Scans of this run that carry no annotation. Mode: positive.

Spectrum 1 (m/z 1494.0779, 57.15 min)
627.6599:100 768.6317:82 603.6409:59 760.7384:57 750.6226:47 744.6250:47 734.6677:44 726.8110:39 390.3211:25 761.8083:17 733.6923:15 732.7784:14 774.7921:13 993.0896:12 1017.0309:10 361.4313:10 776.7712:9 1435.4935:8

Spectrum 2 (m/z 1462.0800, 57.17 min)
603.6343:100 577.6064:80 744.6398:69 718.6077:47 604.3466:4

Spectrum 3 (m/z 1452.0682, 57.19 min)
726.6309:100 390.4409:39 975.0541:20 585.7795:16 734.7929:6 727.7593:5 724.8693:5 708.7732:5 700.8555:4 751.7630:4 750.7053:3 718.7726:3 460.4748:2 717.9404:2 665.7892:2 786.9429:2 701.7959:2

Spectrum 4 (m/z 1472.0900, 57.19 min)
604.6707:100 603.6613:65 727.6602:48 744.6065:46 745.6655:45 726.6431:39 746.6921:37 605.6432:32 728.6776:24 995.0267:20 390.3592:17 993.9387:14 391.4458:11 752.8143:5 337.3900:5 751.8187:4 392.4160:4 993.0240:4

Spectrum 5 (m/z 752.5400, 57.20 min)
391.3042:100 390.3385:68 392.3338:60 611.6521:56 734.6292:41 362.3054:26 363.2962:17 361.3132:15 389.4221:4

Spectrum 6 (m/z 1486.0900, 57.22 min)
627.6676:100 768.7169:71 577.5820:58 718.6349:34 768.0928:20 603.6829:8 601.6887:8 339.3102:7 786.8101:6 744.5408:5 742.6434:5 767.0684:4 628.5150:3 760.7700:3 740.6521:3

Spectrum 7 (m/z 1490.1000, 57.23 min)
604.6548:100 603.6266:78 745.6807:58 605.6129:57 744.6396:47 746.6256:37

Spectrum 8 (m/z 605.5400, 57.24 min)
265.2847:100 266.2711:87 322.3169:32 321.3797:29 530.5956:26 267.3125:22 247.2635:21 549.4540:18 248.2790:18 531.6931:16 135.0693:9 323.2962:9 149.1457:9 151.1333:6 548.6229:6 587.6790:5 136.0977:5 249.2889:5

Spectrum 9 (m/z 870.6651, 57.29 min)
812.7999:100 685.7573:71 184.0216:66 852.8145:36 811.7069:28 758.7716:11 810.7289:11 684.8496:10 853.9120:8 757.8296:7 615.6387:7 686.6901:7 813.8326:6 494.4989:5 855.7443:5 604.0806:5 838.2572:5 771.7441:4

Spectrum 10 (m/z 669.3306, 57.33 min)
652.2703:100 295.3200:95 340.0347:30 650.8358:10 277.3021:10 296.2345:2

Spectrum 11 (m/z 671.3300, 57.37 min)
654.4417:100 295.3058:58 297.3699:33 342.1664:25 296.3262:24 653.7995:22 652.8334:17 341.1930:6 340.0947:5 651.5998:5 655.4487:3 614.5930:3 292.2602:2 165.2152:2 638.2967:2

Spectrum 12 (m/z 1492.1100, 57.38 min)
605.6482:100 604.6415:78 746.6591:64 606.6122:55 745.7043:55 747.6089:45 603.6294:37 744.6611:18 748.7742:17 607.6348:15 760.7469:12 732.8216:6 786.7581:6 766.7027:4 706.7391:3 774.7594:3

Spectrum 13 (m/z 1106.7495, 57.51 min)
309.1708:100 995.0802:91 439.4233:57 1021.2053:55 600.7635:53 538.6071:53 532.3624:51 796.9148:48 1080.4855:47 569.9398:37 483.4135:36 518.5234:34 504.3894:33 1050.0873:33 1071.0226:32 605.6984:32 977.8250:30 307.1663:26

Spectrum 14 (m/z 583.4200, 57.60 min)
527.3638:100 583.4261:50 471.3012:21

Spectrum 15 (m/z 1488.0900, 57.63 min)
603.5331:100 184.0726:38 265.2514:13 1309.1827:6 1300.6598:6 1267.8733:5 444.8315:5 1326.9243:4 175.8167:4 470.3963:4 726.2703:4 107.0580:4 184.1302:4 108.0181:4 274.8476:4 541.4304:4 216.2585:4 179.9908:4

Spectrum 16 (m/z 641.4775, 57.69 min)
585.5038:100 623.6942:78 622.9391:67 624.3761:15 567.5826:12 283.3313:9 267.2861:8 604.8151:8 359.4369:6 583.6719:6 529.2675:6 510.4855:5 285.2841:5 524.6779:4 605.8223:4 339.4018:4 580.8472:3 340.1330:3

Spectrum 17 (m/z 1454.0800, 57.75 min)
184.0727:100 1297.3232:15 185.0772:12 1309.2084:11 1262.6541:9 528.5466:8 184.0468:7 864.0164:7 169.9000:7 213.2421:7 698.3733:7 642.3060:7 223.2043:7 318.2664:7 973.5453:7 149.0228:7 1395.0277:7 669.0363:7

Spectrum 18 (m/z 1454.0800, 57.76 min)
726.6431:100 727.6757:90 728.7661:58 364.3055:48 365.2579:24 951.0333:20 735.8204:13 734.7964:13 719.7853:12 363.3251:12 949.9468:10 586.7557:8 720.9261:8 948.9283:8 709.7131:7 718.7921:7 709.0707:6 733.9201:5

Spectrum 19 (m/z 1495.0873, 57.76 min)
629.6759:100 770.8043:80 603.6388:67 752.6941:51 744.6984:38 769.9100:28 993.0247:23 726.8227:21 628.6980:17 735.7363:15 364.2941:15 761.8693:15 627.7129:12 760.7662:12 734.7773:11 726.2208:11 775.7634:11 363.4111:10

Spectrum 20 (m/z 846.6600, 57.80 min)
184.0385:100 661.7308:93 828.7429:24 660.7401:14 659.8555:10 787.7484:4 556.5504:3 663.6349:3 788.8036:2

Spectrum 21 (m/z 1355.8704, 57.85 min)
787.8344:100 786.7429:93 788.8024:51 718.9141:16 569.7936:13 1153.1877:11 760.8488:10 771.7404:8 744.8100:6 720.7115:5 1202.0448:5 1052.0155:5 568.8275:4 774.8087:3 772.8823:3 1298.0763:3 828.8766:2 1065.9884:2

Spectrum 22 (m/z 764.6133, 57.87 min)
184.0469:100 184.9919:13 391.3353:5 390.3663:5 747.7209:3

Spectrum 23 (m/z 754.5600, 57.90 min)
391.3201:100 390.3279:61 392.3184:54 736.6902:36 364.3258:29 365.3210:20 363.3217:18 695.6263:4 613.6219:4 735.8368:3 393.3557:2 389.4422:2

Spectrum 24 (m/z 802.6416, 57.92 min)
784.6837:100 184.0228:86 499.3458:74 453.3575:62 744.6671:60 661.7634:55 741.6586:37 184.9818:18 617.7321:17 471.4209:15 605.7102:11 271.2116:11 743.7148:11 501.4258:10 603.5558:10 289.3417:9 439.3416:7 759.7168:6

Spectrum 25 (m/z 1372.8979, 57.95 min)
788.7013:100 787.7252:99 789.7616:73 786.8730:30 744.8016:19 1355.2493:16 586.8934:14 814.7500:13 964.8633:11 409.4858:10 605.6302:9 585.6755:8 1228.2894:8 1260.9745:8 806.7843:5 720.8047:5 742.7886:5 547.6104:4

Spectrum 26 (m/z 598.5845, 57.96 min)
580.6301:100 542.5084:76 581.6067:25 248.1845:22 300.3541:22 426.5108:18 541.5659:18 296.3647:13 540.4775:12 386.4335:10 486.4637:10 230.0829:8 485.5016:7 396.4391:7 204.1997:7 563.5896:6 328.3829:6 579.7625:5

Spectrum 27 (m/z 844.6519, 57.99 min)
184.0728:100 104.1069:64 659.5940:52 321.3184:6 603.5117:6 95.0851:5 265.2515:4 443.7708:4 236.2673:4 443.2552:3 246.0903:3 767.8569:3 684.6113:3 802.6804:3 419.0083:3 161.7957:3

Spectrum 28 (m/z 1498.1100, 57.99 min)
753.7192:100 604.6541:96 603.6837:69 745.6820:67 605.6445:56 754.7097:55 752.7515:45 746.6863:38 744.8224:32 629.7590:29 390.3376:27 631.6709:22 630.6748:22 993.9313:19 391.4277:18 994.9493:17 364.3925:16 770.7859:15

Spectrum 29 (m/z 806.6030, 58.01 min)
246.1243:100 468.4081:72 788.7028:22 665.7333:14 339.3289:4 566.4861:4 747.6067:4 228.1274:3 494.4456:3 370.4155:3 664.7760:2

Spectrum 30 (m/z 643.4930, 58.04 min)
335.3412:100 109.1011:75 95.0852:74 123.1167:58 603.5189:53 121.0996:51 312.8047:43 498.0826:39 292.2028:38 345.7373:35 624.4127:35 489.7554:34 598.0014:34 243.1830:34 111.1170:33 119.9992:31

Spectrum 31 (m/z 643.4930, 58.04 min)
625.7293:100 624.7156:59 587.5955:45 586.6218:18 585.7059:15 626.7316:14 584.6530:13 531.5057:9 449.4090:7 588.6023:7 580.7686:7 335.3864:7 568.7162:7 597.7388:7 554.6275:6 599.7227:6 607.7515:6 517.7369:6

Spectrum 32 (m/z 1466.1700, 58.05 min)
720.7366:100 721.7257:96 745.7556:67 744.7456:53 746.7390:32 722.7325:25 759.7759:10 734.7008:10 758.7708:10 928.8275:9 735.7578:8 927.7970:6 903.8160:6 904.8689:6 1406.3761:6 1407.3523:5 760.8271:4 929.9060:3

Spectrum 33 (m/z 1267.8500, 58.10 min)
744.7507:100 1250.3577:43 720.8712:26 976.2352:25 747.0636:21 1170.3705:17 746.0977:15 550.3926:14 1253.1571:14 1225.1307:13 929.9365:11 1113.3691:10 1196.9094:9 994.2789:8 630.6049:8 1128.0372:6 731.8221:5 849.8060:5

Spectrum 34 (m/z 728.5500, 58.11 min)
587.6057:100 364.3035:99 365.2963:88 709.6998:29 366.2845:25 710.6652:24 390.2912:23 363.3502:20 391.3320:19 389.2770:8 388.2851:7 392.3048:6 338.2846:5 588.2305:4 339.3203:4 337.3024:3 267.3062:2 340.3250:2

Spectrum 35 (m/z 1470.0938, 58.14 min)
603.6599:100 744.6332:63 726.6501:46 967.0244:13 364.3174:12 722.7739:10 577.6740:8 721.7501:8 629.6722:8 770.5121:7 752.7650:7 604.4345:6 747.7125:6 363.3911:5 748.6957:5 723.8344:5 749.8524:5 718.6615:4

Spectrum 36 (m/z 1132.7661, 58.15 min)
1021.0579:100 628.7642:95 646.8444:64 1115.1820:57 971.0038:55 1074.2609:24 763.8521:23 414.3994:19 1101.1399:18 808.9751:18 771.7701:17 546.8837:15 907.8682:14 436.4227:13 564.6975:12 721.8367:11 964.2826:11 648.3707:11

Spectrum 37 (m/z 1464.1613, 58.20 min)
720.7058:100 744.7004:72 758.6893:13 734.7918:11 719.9173:10 718.6493:9 745.6416:9 746.7261:7 927.8055:7 1405.3235:4 903.6598:4 744.0992:4 721.6521:3

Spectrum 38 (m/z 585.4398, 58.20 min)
474.3197:100 530.3824:45 473.3159:30 418.2573:30 427.4320:26 417.2531:16 297.3341:12 428.4355:12 441.4484:10 296.3298:9 426.4281:8 381.4280:7 567.5870:6 529.3782:6 539.5574:5 525.5419:4 361.1938:4 483.4947:4

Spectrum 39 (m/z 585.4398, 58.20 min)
530.4715:100 567.7305:19 529.5059:16 568.6881:13 474.4226:8 531.0811:5 426.5067:3 473.4107:2 296.3700:2

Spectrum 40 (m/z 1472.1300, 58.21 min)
604.6606:100 745.6323:63 603.6445:48 605.6394:47 744.5534:41 727.6756:41 746.6682:38 728.7323:28 726.5725:21 364.3333:18 967.8629:13 969.0557:9 629.6946:8 630.8221:4 586.5652:4 587.7255:3 365.3016:3 720.7337:3

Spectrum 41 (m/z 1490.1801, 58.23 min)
746.6962:100 744.6738:98 745.6987:59 758.6974:17 720.6998:16 927.7803:12 770.6946:11 760.7949:10 759.6935:7 929.8293:6 1431.2987:5 928.8173:4 1430.4039:3 784.7740:2 771.7194:2 831.8688:2 747.4308:2

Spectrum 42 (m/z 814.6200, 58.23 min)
184.0992:100 185.1104:25 629.6735:19 186.1187:8 755.7804:2

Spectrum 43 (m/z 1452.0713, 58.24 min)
726.6779:100 364.2714:32 948.8708:28 585.5908:13 363.2910:10 708.6146:4 746.7209:3 727.6522:2

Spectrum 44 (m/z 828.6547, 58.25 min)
643.7909:100 770.7069:88 810.8201:54 687.7848:48 184.0873:38 769.6965:30 629.6679:17 716.8422:8 707.7483:7 185.1457:6 768.5168:6 603.6919:6 811.7776:6 727.8550:5 772.6959:5 562.7277:4 631.9647:4 587.6251:4

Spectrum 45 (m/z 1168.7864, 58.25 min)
1006.9894:100 682.8015:97 584.6681:92 844.8213:80 1151.1438:75 585.7924:47 922.9564:35 808.8524:34 1152.1108:33 355.4059:27 1132.8071:25 568.4756:23 1109.9783:22 737.5736:21 1136.9764:21 524.3256:21 936.6442:18 581.2697:18

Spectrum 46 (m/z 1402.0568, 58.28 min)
726.6537:100 364.3043:41 676.6720:35 948.9159:20 898.9556:16 746.7761:12 363.2942:9 585.7487:9 535.7092:7 708.6816:6 313.3042:6 747.8121:5 658.6775:3 436.3759:2 727.5136:2

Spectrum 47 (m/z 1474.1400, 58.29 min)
748.7731:100 746.7544:40 747.7454:29 745.7876:24 605.7649:24 604.7118:22 705.4286:20 607.7153:20 606.7328:18 728.7535:18 603.6978:15 970.8945:10 729.7504:10 744.8730:9 364.2930:9 969.9756:9 772.6321:8 629.7089:8

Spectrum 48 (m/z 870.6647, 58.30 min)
184.0727:100 309.2776:14 104.1068:14 307.2614:9 685.6050:6 870.6535:5 308.0659:2 246.0879:2 788.7668:2 125.0002:2 477.0965:2 95.0850:2

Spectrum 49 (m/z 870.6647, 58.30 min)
685.7568:100 812.8087:23 852.8529:13 309.2706:12 184.1170:9 811.8439:5 615.6897:5 684.8436:4 308.1692:3 561.5565:3 714.6039:3 810.8109:2 464.4789:2 758.9641:2 246.1742:2 757.7753:2

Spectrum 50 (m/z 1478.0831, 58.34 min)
753.7803:100 752.6542:89 726.6727:65 746.7876:56 727.7836:42 364.4163:35 732.7498:32 976.0006:30 747.8353:30 390.3048:26 734.7622:20 744.8159:16 974.9849:15 760.7651:14 363.3937:13 733.8591:12 735.7194:11 720.7786:11

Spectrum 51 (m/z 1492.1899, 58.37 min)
746.7219:100 747.7079:24 745.8112:16 760.7501:15 744.7013:11 929.8065:7 748.7491:6 1433.3806:3 759.7997:3 761.7417:3 721.6902:2 771.6475:2

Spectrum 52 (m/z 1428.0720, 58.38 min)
726.6156:100 702.6522:54 364.2575:38 925.0166:19 363.3889:12 752.6176:11 948.8877:11 585.6346:11 390.3556:10 561.5845:8 975.0192:7 684.7388:5 339.3441:4 676.6926:4 708.7517:3 392.1943:3 486.3793:3 701.5220:2

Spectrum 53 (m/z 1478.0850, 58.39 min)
752.6814:100 726.7953:61 975.0068:36 390.3429:29 364.3495:22 746.8067:20 732.7979:16 363.3309:11 611.6787:10 734.7534:9 585.5825:8 726.1787:8 745.9319:6 760.7714:6 744.7933:4 733.8312:4 708.6829:3 753.7227:3

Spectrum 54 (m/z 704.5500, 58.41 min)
340.2917:100 341.2944:65 339.2883:61 184.0726:38 314.2760:36 313.2724:28 315.2786:19 365.2629:17 364.2595:12 366.2656:7 391.2784:5 686.5411:3 392.2802:3 266.2825:2 390.2764:2 266.2545:2 97.1009:2

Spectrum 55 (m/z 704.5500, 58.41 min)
365.3406:100 364.3513:72 366.3543:50 686.7011:45 391.3643:42 340.3824:30 392.3695:29 390.3554:23 341.3821:16 339.3726:15 685.7112:10 314.3444:8 184.1626:5 313.3412:4 315.3657:4

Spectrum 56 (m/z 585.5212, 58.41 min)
426.4289:100 473.3163:67 529.3785:61 296.3300:54 412.4132:43 380.4238:35 427.4319:33 566.5855:29 299.3174:25 440.4446:24 454.4603:17 413.4167:16 567.5897:15 468.4761:15 524.5385:14 538.5535:14 441.4496:12 297.3340:12

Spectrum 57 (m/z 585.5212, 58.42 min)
529.4475:100 566.6778:95 567.6689:58 426.4929:49 296.3366:23 412.4637:22 427.4944:21 299.3199:16 440.5206:12 413.5035:10 524.5424:9 279.2829:9 454.5058:9 530.4180:9 538.6095:8 473.4258:7 550.7626:6 297.3205:6

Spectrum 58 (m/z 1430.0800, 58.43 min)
727.7756:100 364.4001:73 726.6969:64 703.7095:62 728.7919:54 702.7178:46 704.7411:37 365.3474:32 950.9901:22 925.9476:20 949.9102:20 363.4218:19 927.0427:19 586.7014:15 390.3891:14 585.7129:14 562.7288:13 391.4218:12

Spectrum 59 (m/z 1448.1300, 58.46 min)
746.6304:100 604.6454:83 745.6858:51 744.7080:36 603.6256:32 605.5341:23 702.5712:22 703.7311:21 969.2826:17 704.6469:15 631.9320:9 504.5309:8 537.7969:7 629.7305:6 563.9264:5 967.8322:5 993.7089:5 365.3152:4

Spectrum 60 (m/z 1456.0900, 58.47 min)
753.6576:100 754.6423:61 752.6529:54 703.6638:43 390.2529:34 391.2498:24 364.2546:21 702.6427:19 704.7067:15 951.8604:14 365.3552:12 952.9629:12 976.0009:11 612.6995:11 562.6642:9 976.9458:9 363.2570:8 611.6122:7

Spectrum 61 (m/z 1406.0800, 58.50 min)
703.6345:100 704.7178:67 702.6460:55 364.3036:46 365.3567:26 927.0388:21 562.7227:20 926.0142:17 561.7429:14 339.3556:14 340.3253:12 563.6730:9 685.7257:7 390.3526:6 838.8656:5 925.0264:4 684.8901:4 391.3549:3

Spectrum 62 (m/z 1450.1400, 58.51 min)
748.7227:100 746.9528:91 747.7131:73 970.9979:33 704.7417:27 504.5143:22 724.7562:18 718.7643:16 703.8473:14 812.7961:14 340.3388:12 605.6320:12 1231.1294:11 1432.3232:10 591.8327:9 462.4912:8 969.9686:8 617.7935:8

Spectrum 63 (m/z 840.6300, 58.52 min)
184.0587:100 185.0866:28 655.7202:21 186.0613:9

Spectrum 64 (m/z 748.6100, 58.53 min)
184.0727:100 185.0764:24 186.0771:10 124.9995:2

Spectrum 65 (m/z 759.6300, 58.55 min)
184.0476:100 618.6415:47 741.8429:18 185.0419:4 617.8828:3

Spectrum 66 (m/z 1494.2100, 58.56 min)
747.7357:100 746.7393:78 748.7181:26 761.7456:15 760.6799:13 930.7963:8 1434.3652:5 929.7570:4 762.8284:4 1435.3876:3 931.8470:3 749.6667:2

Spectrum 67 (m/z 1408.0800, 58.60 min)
704.7006:100 705.6858:97 703.6533:73 365.3670:44 364.2406:43 927.9999:31 702.7892:26 340.3516:26 706.8241:23 562.6215:18 564.6587:16 927.0045:16 366.4258:15 928.9486:15 925.9515:13 563.6685:12 463.5324:11 341.2947:10

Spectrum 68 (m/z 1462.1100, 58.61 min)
618.7568:100 760.7725:88 617.8070:81 619.6517:50 759.7537:49 758.7708:40 744.7491:27 703.7252:23 718.6086:15 730.7178:9 983.0518:9 733.7338:9 746.8625:8 1426.4194:6 364.2689:5 1117.7439:5 704.6760:5 729.6342:5

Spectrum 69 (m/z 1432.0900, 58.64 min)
729.7181:100 730.7030:86 728.7402:73 390.3353:58 703.6456:54 702.7083:43 952.8934:41 704.6757:35 391.3055:32 951.9791:31 339.3999:29 364.3419:20 587.6492:19 588.7444:16 561.7350:16 392.3265:13 589.6522:8 562.6879:8

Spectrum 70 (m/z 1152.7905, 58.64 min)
666.9209:100 990.9052:67 1135.2035:38 828.9701:37 792.7314:27 848.6769:22 569.8369:22 550.1208:18 1119.2405:15 407.3456:14 274.1703:12 353.3895:11 547.3725:11 827.6621:11 829.5721:11 867.9618:10 1025.0085:9 783.7325:7

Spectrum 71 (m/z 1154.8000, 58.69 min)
667.8434:100 1137.1095:79 668.7800:65 993.0991:64 829.8053:59 830.8179:48 794.6591:46 498.3617:45 552.6072:43 785.8328:36 673.4679:31 448.4221:29 1138.2242:28 586.1829:26 506.5529:24 1122.8966:23 632.7305:20 341.3282:19

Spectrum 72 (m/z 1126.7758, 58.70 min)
640.7759:100 964.9830:58 1109.0164:42 802.8650:38 845.9592:18 789.0466:17 622.7231:14 498.1280:14 939.0559:13 1081.7762:12 507.3440:11 943.9812:9 432.4852:9 611.8210:9 639.6593:9 796.5929:9 517.3018:8 1011.9901:6

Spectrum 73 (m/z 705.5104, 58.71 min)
184.0727:100 341.2946:17 342.2968:12 340.2913:12 339.2893:5 343.2972:3

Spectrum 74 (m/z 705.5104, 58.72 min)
366.2844:100 365.2978:98 367.2864:60 565.6227:56 364.2704:44 564.6292:43 184.1144:42 687.6968:39 688.7037:32 341.3227:28 340.3011:27 342.3402:20 368.3475:20 650.6006:14 649.5880:14 339.3456:9 563.6904:7 392.3938:6

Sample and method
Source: Homo sapiens
Mass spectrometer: LTQ Orbitrap Velos
Time: 0 h
Material: primary human airway epithelial cells
Method: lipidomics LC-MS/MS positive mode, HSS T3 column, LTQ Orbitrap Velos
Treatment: mock infection
Title: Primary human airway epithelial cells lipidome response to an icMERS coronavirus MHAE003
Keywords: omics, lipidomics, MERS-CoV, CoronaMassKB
